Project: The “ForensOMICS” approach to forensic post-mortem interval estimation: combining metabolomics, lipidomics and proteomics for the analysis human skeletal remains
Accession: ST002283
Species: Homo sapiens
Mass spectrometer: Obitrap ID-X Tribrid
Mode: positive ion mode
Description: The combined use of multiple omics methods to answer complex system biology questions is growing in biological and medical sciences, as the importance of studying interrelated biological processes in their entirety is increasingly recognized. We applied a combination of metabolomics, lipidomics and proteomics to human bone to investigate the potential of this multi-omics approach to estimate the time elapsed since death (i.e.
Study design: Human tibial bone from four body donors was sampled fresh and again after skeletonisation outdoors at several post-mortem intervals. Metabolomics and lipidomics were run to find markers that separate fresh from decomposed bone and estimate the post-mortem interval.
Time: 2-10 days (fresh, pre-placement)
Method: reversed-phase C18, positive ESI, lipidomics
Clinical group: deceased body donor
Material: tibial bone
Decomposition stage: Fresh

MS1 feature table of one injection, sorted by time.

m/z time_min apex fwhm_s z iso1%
827.712 13.99 1.4e6 4 - -
672.491 13.99 1.4e6 9 - -
990.795 13.99 1.3e6 3 - -
525.044 13.99 1.3e6 3 - -
602.945 13.99 1.2e6 4 - -
953.821 13.99 1.2e6 3 3 113
710.449 13.99 1.1e6 5 - -
613.096 13.99 1.1e6 5 - -
568.736 14.00 2.8e6 4 - -
960.823 14.00 2.8e6 3 1 53
663.456 14.00 2.2e6 4 - -
638.572 14.00 2.0e6 3 - -
680.808 14.00 1.3e6 5 - -
928.832 14.00 1.2e6 7 - -
624.958 14.00 1.2e6 4 - -
611.389 14.00 6.5e5 22 - -
553.022 14.00 7.6e5 5 - -
430.915 14.01 9.9e5 6 - -
695.483 14.02 9.0e5 4 - -
639.475 14.02 9.0e5 5 - -
582.038 14.03 8.1e5 13 - -
732.549 14.05 4.2e6 2 - -
540.449 14.05 4.0e6 2 - -
628.501 14.05 3.9e6 2 - -
967.667 14.05 3.8e6 2 2 99
656.533 14.05 3.7e6 3 - -
913.748 14.05 3.6e6 6 - -
953.743 14.05 3.6e6 7 1 65
834.617 14.05 3.6e6 3 - -
584.475 14.05 3.6e6 6 - -
909.625 14.05 3.5e6 2 2 85
851.714 14.05 3.4e6 6 - -
855.744 14.05 3.3e6 6 - -
951.728 14.05 3.3e6 2 - -
936.745 14.05 3.2e6 6 - -
596.511 14.05 3.1e6 2 - -
844.588 14.05 3.0e6 3 2 58
731.460 14.05 3.0e6 8 1 36
885.717 14.05 2.8e6 3 - -
672.528 14.05 2.8e6 2 - -
